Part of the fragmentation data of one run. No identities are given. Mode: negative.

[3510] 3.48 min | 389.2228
42.0008:20.0
59.0161:60.0
61.9880:60.0
78.9156:20.0
79.9565:17.2
92.0510:17.2
96.9605:60.0
101.0220:20.0
120.9716:20.0
122.0280:20.0
122.9768:40.0
124.9765:20.0
135.0405:20.0
140.0058:40.0
149.0020:20.0
168.0331:100.0
172.1015:100.0
200.0901:20.0
205.9770:20.0
223.1873:40.0
223.7945:40.0
223.9753:40.0
224.1710:20.0
225.0007:20.0
225.9397:20.0
226.0961:20.0
226.7495:20.0
226.9760:20.0
227.8852:20.0
244.0911:40.0
247.0531:17.2
249.0096:17.2
251.9632:17.2
267.2269:100.0
345.1079:20.0
353.0397:20.0

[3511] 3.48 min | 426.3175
61.9869:50.0
135.0324:75.0
140.0024:25.0
157.0149:50.0
158.0467:50.0
196.0672:25.0
210.0203:25.0
225.1546:25.0
233.0029:100.0
234.0014:75.0
239.0783:25.0
254.0532:21.4
267.0753:50.0
267.2338:25.0
268.0730:100.0
268.9250:21.4
277.0537:25.0
281.0892:21.4
285.0614:21.4
286.1967:21.4
287.1008:25.0
289.0566:75.0
292.9402:21.4
302.1709:21.4
307.0961:21.4
311.0316:21.4
312.0958:21.4
312.2696:21.4
322.8624:21.4
325.0554:21.4
329.0887:21.4
339.1244:25.0
366.0481:25.0
382.3332:25.0
389.1921:25.0
408.2753:50.0

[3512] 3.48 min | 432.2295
59.0129:5.8
61.9880:100.0
124.0106:7.3
140.0058:5.8
168.0313:5.8
194.0555:7.3

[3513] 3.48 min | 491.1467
45.9931:6.4
59.0151:15.0
60.9929:6.4
61.9891:15.0
78.9631:15.0
96.9716:15.0
107.0837:6.4
122.9784:15.0
140.0041:29.9
140.9902:6.4
152.9926:29.9
171.0063:100.0
183.0155:7.5
267.0730:15.0
268.0684:7.5
275.0737:7.5
294.1754:7.5
318.2079:6.4
319.1135:6.4
320.1184:6.4
333.0008:6.4
334.0659:6.4
335.2407:6.4
337.1733:6.4
339.2486:6.4
346.1137:6.4
349.0638:29.9
351.0595:6.4
355.9555:6.4
357.1602:6.4
369.1035:6.4
369.2411:6.4
389.1311:7.5
409.0594:7.5
431.0362:7.5
447.1788:7.5

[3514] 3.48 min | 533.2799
61.9880:100.0
63.9967:15.1
72.0174:15.1
78.9144:15.1
80.9194:70.6
96.9577:35.3
122.9753:35.3
139.9975:17.6
152.0052:17.6
152.9961:17.6
169.0365:17.6
183.0231:35.3
267.0753:35.3
312.1579:35.3
314.9923:17.6
349.0770:35.3
353.0555:15.1
355.1473:17.6
359.0590:15.1
369.0279:15.1
372.9988:15.1
374.9909:17.6
387.0547:15.1
392.0695:35.3
413.1711:17.6
427.1761:17.6
429.2146:17.6
443.2233:17.6
459.1930:17.6
465.2052:17.6
473.0795:17.6
473.2813:17.6
489.1943:17.6
491.2572:17.6
497.2495:17.6
515.2337:17.6

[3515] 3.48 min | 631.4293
61.9869:50.0
122.9706:50.0
226.0412:50.0
234.1132:42.8
265.1291:42.8
267.0707:50.0
297.9839:42.8
303.2345:42.8
323.1731:42.8
325.0326:50.0
330.2165:42.8
341.1407:42.8
362.9868:100.0
458.8979:42.8
480.2867:42.8
481.2974:42.8
485.8618:42.8
489.0420:42.8
493.0093:42.8
494.0520:50.0
499.2697:42.8
512.0551:42.8
529.3291:42.8
533.1382:50.0
533.2647:42.8
536.2968:42.8
537.2410:42.8
539.2396:42.8
548.9587:42.8
549.0707:42.8
553.0227:42.8
553.2739:42.8
571.2509:50.0
587.3336:50.0
595.4294:50.0
601.3387:50.0

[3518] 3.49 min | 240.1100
45.9921:9.4
57.9778:9.4
59.0161:33.0
61.9880:100.0
72.9915:9.4
74.0204:11.0
74.9896:11.0
78.0330:9.4
84.0101:9.4
87.0066:9.4
96.9619:9.4
98.0192:11.0
100.9924:9.4
102.9706:9.4
108.0237:9.4
115.0834:9.4
117.9931:9.4
122.0435:9.4
136.9645:9.4
138.0224:9.4
149.9813:9.4
151.0278:9.4
151.9982:11.0
154.0251:9.4
156.0812:9.4
156.9902:9.4
159.0748:9.4
161.9644:9.4
163.0088:11.0
168.0622:9.4
169.0986:22.0
180.0560:9.4
182.0111:9.4
203.8286:9.4
208.0312:9.4
224.0341:22.0

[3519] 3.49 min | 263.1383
41.9999:42.8
59.0129:50.0
61.9891:100.0
66.0317:42.8
71.0156:42.8
80.9725:50.0
86.0145:42.8
88.0439:42.8
91.0586:42.8
97.0269:50.0
98.0679:42.8
109.0368:42.8
111.0416:42.8
114.0425:42.8
115.0864:42.8
116.0382:100.0
124.0043:42.8
127.0493:42.8
129.0642:42.8
135.0274:42.8
138.9850:42.8
143.0299:42.8
145.0623:50.0
146.9948:42.8
150.0226:42.8
152.0051:42.8
157.0624:42.8
159.0198:42.8
164.0223:42.8
173.0910:42.8
176.0264:42.8
178.0252:100.0
181.0360:42.8
183.0877:42.8
184.9922:42.8
222.9690:100.0

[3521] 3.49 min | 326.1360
59.0129:5.0
61.9902:100.0
79.9678:4.2
99.0235:4.2
102.0316:4.2
104.0415:4.2
115.0457:4.2
116.0351:4.2
122.9768:9.9
124.0122:4.2
130.0944:4.2
134.0511:4.2
135.0356:9.9
136.0401:4.2
150.0484:5.0
152.0016:4.2
157.0571:4.2
164.0673:4.2
167.0871:4.2
168.0112:4.2
173.0171:4.2
174.9969:4.2
185.9530:4.2
192.9470:4.2
194.9354:4.2
196.0514:4.2
198.1506:4.2
204.0433:4.2
204.9858:4.2
206.1161:4.2
214.1193:4.2
223.0298:5.0
241.1055:5.0
257.0747:4.2
263.1191:5.0
268.0637:9.9

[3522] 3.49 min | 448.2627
61.9891:100.0
79.9590:17.1
89.0330:17.1
94.9863:17.1
122.9752:20.0
137.9877:17.1
139.9991:17.1
143.0501:17.1
147.0630:17.1
155.0138:17.1
162.0235:17.1
180.0372:20.0
190.0087:17.1
212.0986:17.1
214.0042:20.0
215.0374:17.1
217.0327:17.1
225.0302:17.1
227.0670:17.1
233.0007:20.0
233.9992:17.1
245.1307:17.1
247.9816:17.1
254.0733:17.1
255.2282:17.1
267.0775:20.0
284.1083:17.1
295.1619:17.1
302.0292:17.1
316.0456:17.1
318.1376:17.1
326.1228:17.1
331.9194:17.1
343.1343:17.1
358.0052:17.1
368.2857:17.1

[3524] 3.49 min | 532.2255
61.9880:100.0
62.8930:9.5
78.9194:11.1
79.9615:11.1
110.0280:9.5
120.0136:9.5
122.9768:22.1
127.0541:9.5
140.0124:11.1
144.0890:9.5
156.0390:9.5
164.9992:9.5
165.9845:9.5
171.1515:9.5
200.0463:11.1
312.9553:33.2
319.1209:9.5
335.2226:11.1
349.0558:9.5
352.0343:11.1
356.0269:9.5
358.0823:9.5
358.9391:9.5
361.1363:9.5
361.9593:9.5
369.1249:9.5
372.2256:9.5
406.1625:9.5
410.1514:9.5
414.0312:9.5
414.1570:9.5
420.1961:9.5
425.0235:9.5
430.9981:9.5
450.1584:9.5
469.2177:22.1

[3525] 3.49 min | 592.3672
78.9169:5.8
92.9226:5.8
96.9619:13.5
123.9840:5.8
135.0879:5.8
138.9883:5.8
140.0024:100.0
199.0497:5.8
206.0193:6.7
208.0332:5.8
241.1120:6.7
242.9945:5.8
260.0530:5.8
267.0798:5.8
269.0816:5.8
270.1384:5.8
274.0537:5.8
305.1462:5.8
307.1970:5.8
324.0907:5.8
324.1995:5.8
327.2201:5.8
331.1594:5.8
396.9933:5.8
405.2256:5.8
408.0452:5.8
410.0092:6.7
425.2466:5.8
428.0332:5.8
436.2890:5.8
452.9834:5.8
453.3065:5.8
460.0846:5.8
461.2549:5.8
469.1811:5.8
510.1710:5.8

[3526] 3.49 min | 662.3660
61.9924:21.4
121.9923:21.4
126.9005:21.4
139.9974:50.0
142.0250:21.4
164.0421:21.4
165.0065:21.4
171.1074:21.4
196.0416:21.4
200.0483:21.4
257.0973:21.4
265.1244:21.4
267.0683:25.0
295.1329:21.4
302.2295:21.4
303.2222:25.0
303.9470:21.4
343.0953:21.4
346.1241:21.4
362.1357:21.4
496.3754:21.4
499.2726:21.4
500.2874:100.0
507.0397:21.4
508.2461:21.4
510.2313:21.4
514.4459:21.4
530.2637:21.4
542.2851:75.0
548.2180:25.0
555.3151:21.4
572.2655:25.0
588.2567:25.0
605.2147:25.0
626.3431:50.0
632.2728:25.0

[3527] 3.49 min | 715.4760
61.9891:100.0
62.9956:4.0
74.0107:4.0
156.9937:4.0
168.0294:4.0
171.0063:4.0
315.2167:4.0
331.0034:4.0
350.0069:4.0
352.0316:4.0
367.2993:4.0
420.9339:4.0
425.0467:4.0
447.0420:4.7
500.3031:4.0
523.0558:4.7
539.1349:4.0
541.9252:4.0
556.9522:4.0
562.2413:4.0
565.3545:4.0
572.2823:4.0
573.0692:4.7
574.1058:4.0
595.0967:9.4
596.0878:4.7
602.1900:4.0
605.1906:4.0
610.0367:4.0
615.4006:4.0
622.3577:4.0
625.3307:4.0
627.3248:4.0
633.1246:4.7
655.4320:4.7
662.3326:9.4

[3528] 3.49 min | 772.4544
61.9924:85.7
116.9285:85.7
144.0317:85.7
152.0467:85.7
168.0276:85.7
267.0752:85.7
325.0350:85.7
426.7404:85.7
469.2451:85.7
469.5678:85.7
503.9812:85.7
504.2652:85.7
505.2092:85.7
521.2030:85.7
523.0751:85.7
524.3229:85.7
541.9546:85.7
543.1265:85.7
575.0255:85.7
577.2112:85.7
581.3275:100.0
592.2479:85.7
596.8361:85.7
604.5684:85.7
615.0451:85.7
618.0076:85.7
653.1638:85.7
656.0870:85.7
660.8036:85.7
662.3507:85.7
682.3809:85.7
698.3354:85.7
709.2775:85.7
712.1736:85.7
715.4588:100.0
728.2697:100.0

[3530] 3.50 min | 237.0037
41.9999:42.8
45.0016:42.8
55.0236:42.8
59.0129:50.0
61.9869:50.0
65.0419:42.8
66.0374:42.8
71.0215:42.8
75.0066:42.8
76.9715:42.8
80.9674:42.8
91.9175:42.8
99.0109:42.8
113.0348:50.0
114.9719:100.0
134.0462:42.8
136.0401:42.8
136.9711:42.8
141.0152:42.8
142.0585:42.8
150.0605:42.8
152.0138:42.8
158.9738:100.0
162.9926:42.8
176.9730:50.0
177.1226:42.8
192.9587:42.8

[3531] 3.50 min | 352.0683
59.0172:15.6
61.9869:15.6
73.0323:6.7
80.0268:6.7
94.9836:6.7
113.0333:6.7
116.0654:6.7
122.9752:7.8
124.0075:6.7
128.0317:6.7
133.9600:6.7
135.0291:100.0
136.0287:6.7
137.9812:6.7
139.9825:7.8
143.0786:6.7
144.0435:6.7
152.0051:15.6
153.0917:6.7
154.0477:6.7
154.9910:7.8
158.0237:7.8
177.0983:6.7
178.0590:6.7
184.9808:6.7
187.0815:6.7
206.0052:6.7
206.1363:6.7
207.0594:6.7
219.0331:6.7
221.1471:6.7
228.1716:31.3
267.0729:98.3
270.1846:7.8
308.0942:7.8
314.1771:7.8

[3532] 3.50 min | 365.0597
59.0118:34.3
61.9847:34.3
66.0123:14.7
73.0335:14.7
79.9564:17.1
81.0370:14.7
94.9808:14.7
122.9752:68.6
124.0075:14.7
126.8799:14.7
135.0291:51.4
137.0500:14.7
151.0209:14.7
155.0295:14.7
156.9690:14.7
177.0441:14.7
183.1105:14.7
184.0301:14.7
187.1834:14.7
189.0086:17.1
196.0652:17.1
201.0314:17.1
204.0292:14.7
211.0132:14.7
218.0235:14.7
227.2004:14.7
232.2933:14.7
233.0007:51.4
239.0000:14.7
241.1164:14.7
255.2349:14.7
258.9709:14.7
263.0872:14.7
267.0729:100.0
268.0752:14.7
327.2303:34.3

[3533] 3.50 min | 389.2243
59.0150:66.7
61.9913:66.7
74.9932:28.6
89.0224:28.6
96.9619:28.6
100.0413:33.3
108.0441:28.6
113.0990:28.6
121.9426:28.6
122.9799:33.3
124.0075:28.6
124.9718:28.6
135.0340:28.6
136.0401:28.6
138.9701:33.3
140.0706:33.3
140.9818:28.6
149.0105:28.6
153.9152:28.6
155.0068:28.6
162.0270:28.6
165.0444:28.6
167.1107:28.6
168.0185:28.6
172.0978:66.7
173.0060:28.6
212.0720:28.6
218.9915:28.6
224.9880:28.6
232.9921:28.6
236.0459:28.6
242.9463:28.6
244.0779:28.6
253.0149:28.6
267.0660:66.7
267.2337:100.0

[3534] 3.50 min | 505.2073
59.0150:50.0
80.9232:21.4
97.0048:21.4
116.9710:21.4
140.0024:25.0
141.0169:21.4
154.0268:25.0
171.0651:25.0
172.0996:25.0
211.0765:25.0
239.1043:25.0
257.1221:50.0
258.9574:25.0
267.2268:25.0
281.0962:25.0
282.1055:50.0
327.0142:21.4
332.0756:25.0
349.1661:21.4
354.9750:21.4
357.1362:21.4
360.0128:21.4
370.9578:21.4
376.9717:21.4
382.1957:21.4
384.9507:21.4
389.1975:50.0
389.9020:21.4
392.1585:21.4
406.9134:21.4
410.1742:50.0
414.6519:21.4
441.8810:25.0
442.2740:25.0
451.2115:25.0
469.2146:100.0

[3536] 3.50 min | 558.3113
152.9943:100.0
254.0397:15.3
267.0798:7.6
268.0775:11.5
426.1078:7.6
457.2225:7.6

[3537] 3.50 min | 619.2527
96.9729:42.9
122.9736:42.9
134.0706:42.9
152.9891:50.0
165.0083:42.9
169.0620:42.9
171.0522:42.9
177.9933:42.9
191.0387:42.9
216.9934:42.9
220.0471:42.9
241.0466:42.9
267.0683:42.9
295.1161:42.9
303.2295:42.9
351.0278:50.0
470.7409:50.0
472.2300:100.0
474.9182:42.9
483.2384:42.9
484.8492:42.9
488.0231:42.9
491.3536:42.9
499.2035:50.0
503.2180:50.0
513.2259:42.9
514.2260:42.9
519.0524:42.9
530.2476:42.9
531.2576:50.0
557.2275:50.0
558.2896:50.0
559.1167:100.0
560.2005:50.0
575.1940:50.0
601.2421:50.0

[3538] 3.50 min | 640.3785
154.0582:28.6
193.0954:28.6
199.0418:28.6
217.0100:28.6
240.9615:28.6
267.0775:28.6
280.1146:28.6
281.2494:33.3
297.0433:28.6
305.2026:28.6
311.1654:28.6
319.2515:28.6
340.0928:28.6
341.2808:28.6
448.0707:33.3
478.3083:100.0
482.0652:28.6
498.1899:33.3
499.2004:28.6
516.2356:28.6
528.7148:28.6
529.2061:28.6
530.2411:28.6
531.2576:28.6
550.3060:28.6
554.2228:28.6
557.1512:28.6
558.1435:33.3
559.0137:28.6
560.2670:33.3
562.3046:33.3
571.7983:28.6
572.3226:28.6
580.2538:33.3
622.1509:33.3
622.2981:33.3

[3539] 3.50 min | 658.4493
61.9902:100.0
62.8964:17.1
122.9721:17.1
124.0059:17.1
196.0672:17.1
200.0582:17.1
205.0261:17.1
206.0193:20.0
267.0591:17.1
269.0447:17.1
280.0134:20.0
309.9964:17.1
336.1856:17.1
337.0390:17.1
339.9244:17.1
344.0826:17.1
352.0580:17.1
393.1554:17.1
400.8020:17.1
415.1901:17.1
421.0694:17.1
452.3376:17.1
456.3935:17.1
469.2177:17.1
478.2960:20.0
493.6552:17.1
497.2054:17.1
505.1239:17.1
522.1274:17.1
524.2617:17.1
528.2916:17.1
536.2706:17.1
539.0469:17.1
542.9562:17.1
598.2823:60.0
640.3551:60.0

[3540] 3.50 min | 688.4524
620.3925:7.8
652.4457:100.0

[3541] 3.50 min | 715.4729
61.9869:100.0
267.0706:4.0
595.0864:4.0
652.4457:6.1
655.1154:4.0
688.4146:4.0

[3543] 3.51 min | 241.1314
42.0008:30.8
44.0134:13.2
52.0187:13.2
59.0161:15.4
61.0170:13.2
61.9902:15.4
79.9539:15.4
80.9686:13.2
82.0279:76.9
82.9930:13.2
84.0461:30.8
88.0162:13.2
94.0272:13.2
96.0465:13.2
99.0332:13.2
109.0396:30.8
110.0309:13.2
111.0400:15.4
112.0448:46.1
114.0890:13.2
114.9763:30.8
121.0395:13.2
124.0168:13.2
126.1006:15.4
127.0540:13.2
130.0943:30.8
131.9344:13.2
138.9981:13.2
141.1052:46.1
151.0087:15.4
158.9612:30.8
163.0625:15.4
168.0876:15.4
169.0966:15.4
197.1291:100.0
225.0363:15.4

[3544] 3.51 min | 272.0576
58.0281:21.4
61.9891:50.0
74.0228:21.4
74.9932:21.4
82.0267:25.0
91.0518:21.4
92.9334:21.4
95.9322:21.4
96.9590:100.0
99.0094:21.4
100.0413:21.4
108.0221:21.4
109.0381:21.4
122.0139:21.4
130.0879:21.4
139.0197:21.4
144.0417:21.4
151.0449:21.4
151.9946:21.4
154.1261:21.4
168.0366:21.4
169.1094:21.4
197.1251:50.0
208.1547:21.4
230.0923:21.4
244.0514:21.4
254.0395:21.4
254.1762:21.4

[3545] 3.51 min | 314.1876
61.9935:28.6
78.0342:28.6
80.9143:28.6
83.0468:28.6
87.0603:28.6
91.0170:28.6
94.9780:28.6
96.9590:66.7
98.0261:28.6
100.0399:28.6
101.0770:28.6
109.0367:28.6
112.0478:28.6
112.9750:28.6
113.8924:28.6
116.0744:28.6
117.0698:28.6
120.0566:28.6
122.9751:66.7
124.0199:33.3
125.0361:28.6
129.0705:33.3
130.0863:66.7
130.8648:28.6
136.0106:28.6
140.0040:33.3
156.1021:28.6
158.0854:28.6
164.0834:28.6
169.9420:28.6
182.0546:28.6
183.0933:33.3
199.1785:33.3
201.1169:33.3
228.1757:100.0
270.2260:66.7

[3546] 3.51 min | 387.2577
43.0169:21.4
58.0056:21.4
59.0139:75.0
60.0287:21.4
61.9846:21.4
79.9526:25.0
94.9821:25.0
96.9632:50.0
122.9751:100.0
127.0762:75.0
129.0912:25.0
135.0339:25.0
143.0735:25.0
155.0749:50.0
168.0293:25.0
177.1262:25.0
187.0871:25.0
190.9803:25.0
227.0054:21.4
228.1778:50.0
239.1259:21.4
251.0893:21.4
254.9946:21.4
256.0324:21.4
257.1332:21.4
257.9518:21.4
262.0009:21.4
268.2062:21.4
271.0213:21.4
279.1978:21.4
282.0865:21.4
288.8867:21.4
289.2188:21.4
293.0337:21.4
299.0373:21.4
369.2165:25.0

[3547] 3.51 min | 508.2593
61.9857:21.4
78.9618:25.0
122.9814:25.0
140.0090:25.0
154.9944:25.0
156.9918:25.0
196.0375:25.0
212.0759:21.4
213.0840:21.4
214.0554:21.4
217.0036:21.4
267.1922:50.0
268.0727:25.0
293.1829:75.0
311.1875:100.0
348.0639:21.4
352.1975:21.4
357.1068:21.4
358.0102:21.4
358.7179:21.4
366.0397:21.4
367.2129:21.4
375.0014:21.4
375.1511:21.4
382.0004:21.4
383.9695:21.4
387.2479:25.0
388.9977:21.4
393.0548:21.4
411.9718:21.4
412.2343:21.4
421.2768:50.0
426.0611:25.0
464.1929:25.0
470.1676:25.0
472.2022:25.0

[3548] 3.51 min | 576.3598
78.9618:5.2
122.9782:19.9
152.9959:100.0
171.0080:7.4
489.2964:82.3

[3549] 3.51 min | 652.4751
61.9902:8.1
79.9551:8.1
86.0249:8.1
122.9751:9.5
152.9907:19.0
154.0511:8.1
171.0062:8.1
186.1292:19.0
196.0631:8.1
200.0481:19.0
224.1329:9.5
256.1696:19.0
258.0331:8.1
261.1259:8.1
278.1258:8.1
297.1545:8.1
331.2001:8.1
335.3073:8.1
353.2374:9.5
424.2066:9.5
466.3694:8.1
489.2902:100.0
494.2889:8.1
495.5676:8.1
502.2850:8.1
507.3495:9.5
518.9465:9.5
519.1642:8.1
521.2508:8.1
531.9280:8.1
534.2837:19.0
570.2867:8.1
571.0891:8.1
576.3232:37.9
578.3221:19.0
620.4166:28.4

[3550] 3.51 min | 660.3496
59.0107:11.9
61.9868:27.7
71.0167:11.9
92.9294:11.9
101.0248:11.9
124.9701:11.9
141.0151:11.9
152.9959:11.9
154.9979:27.7
196.0336:11.9
208.0047:13.9
215.9904:11.9
268.0635:27.7
301.2285:13.9
328.1535:11.9
369.0032:11.9
390.9569:11.9
397.1274:11.9
425.0464:11.9
428.0155:11.9
438.2194:11.9
446.0024:11.9
498.2554:100.0
502.2819:11.9
507.2039:11.9
510.2881:11.9
512.6653:11.9
541.0648:11.9
545.1618:11.9
551.3644:11.9
558.2826:11.9
568.1108:11.9
600.2359:13.9
620.4446:13.9
652.2766:13.9
652.4344:27.7

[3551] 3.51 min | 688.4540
155.0049:5.2
498.2491:5.2
620.4201:5.2
652.4380:100.0
660.3265:10.5

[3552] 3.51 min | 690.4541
61.9868:6.0
112.9944:6.0
153.9936:6.0
154.9997:6.0
190.0512:6.0
196.0651:6.0
200.0461:6.0
225.1481:6.0
234.0356:6.0
255.0911:6.0
264.0293:6.0
267.0750:7.0
326.1683:6.0
328.1408:6.0
351.2646:6.0
369.2678:6.0
396.9958:6.0
401.0240:7.0
412.2999:6.0
421.1787:6.0
440.2339:6.0
563.2277:6.0
573.1092:6.0
578.1701:6.0
581.5236:6.0
598.2063:6.0
608.2432:6.0
616.2721:6.0
616.5268:6.0
620.4026:14.1
631.3822:7.0
652.4344:100.0
654.2916:7.0
654.4390:28.2
688.2925:7.0
688.4142:28.2

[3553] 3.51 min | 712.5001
186.1254:7.8
652.4489:100.0

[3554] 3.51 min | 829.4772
78.9206:28.6
172.0405:28.6
196.0651:28.6
201.1368:28.6
254.0261:28.6
297.1012:28.6
479.1720:28.6
482.2315:33.3
485.2141:28.6
486.7569:66.7
524.3032:66.7
569.3206:66.7
576.4312:28.6
579.5259:28.6
581.3304:33.3
582.2253:28.6
591.9363:28.6
595.2780:28.6
596.6331:28.6
613.3452:33.3
620.4551:28.6
627.3209:28.6
629.3146:28.6
637.2504:28.6
638.3222:33.3
652.4596:66.7
712.3681:33.3
725.3633:28.6
734.0450:28.6
734.2849:28.6
737.3689:28.6
743.2305:28.6
761.3188:28.6
785.4074:100.0
799.3873:33.3
811.4236:33.3

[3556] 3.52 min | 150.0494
41.0193:8.1
41.9999:57.1
61.9857:4.0
66.0100:100.0
78.0106:29.8
80.0255:20.3
82.0419:4.0
90.0116:8.1
105.0228:8.1
107.0341:4.0
108.0250:16.2
133.0149:54.0

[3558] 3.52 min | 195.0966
40.0077:28.6
41.0049:28.6
41.9990:28.6
43.0205:33.3
45.0034:28.6
57.0358:33.3
59.0128:100.0
61.9880:28.6
71.0144:66.7
76.9678:28.6
79.9602:28.6
84.0345:28.6
85.0281:33.3
87.0052:28.6
88.0148:28.6
92.0307:28.6
93.0323:28.6
97.0324:28.6
101.0290:66.7
102.0301:28.6
105.0717:28.6
109.0396:28.6
110.0324:33.3
113.0243:28.6
116.9208:28.6
122.0248:28.6
123.0203:28.6
124.0387:33.3
150.9931:28.6
159.8928:33.3
163.0643:28.6
176.8944:33.3

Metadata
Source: Haliotis discus hannai
Acquired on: ABI Sciex 5600 TripleTOF
Study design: Juvenile Pacific abalone were acclimated at 10 °C or 30 °C for 62 days, then exposed to acute 31 °C heat stress. Hepatopancreas metabolomes were compared before and after heat exposure to study metabolic adaptation to heat.
Run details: acclimation: 30 °C for 62 days; method: negative ion mode, HILIC; treatment: 31 °C acute heat for 3 hours; material: hepatopancreas; chromatography: HILIC; Acquity UPLC BEH Amide (100 x 2.1mm, 1.7µm)
Project: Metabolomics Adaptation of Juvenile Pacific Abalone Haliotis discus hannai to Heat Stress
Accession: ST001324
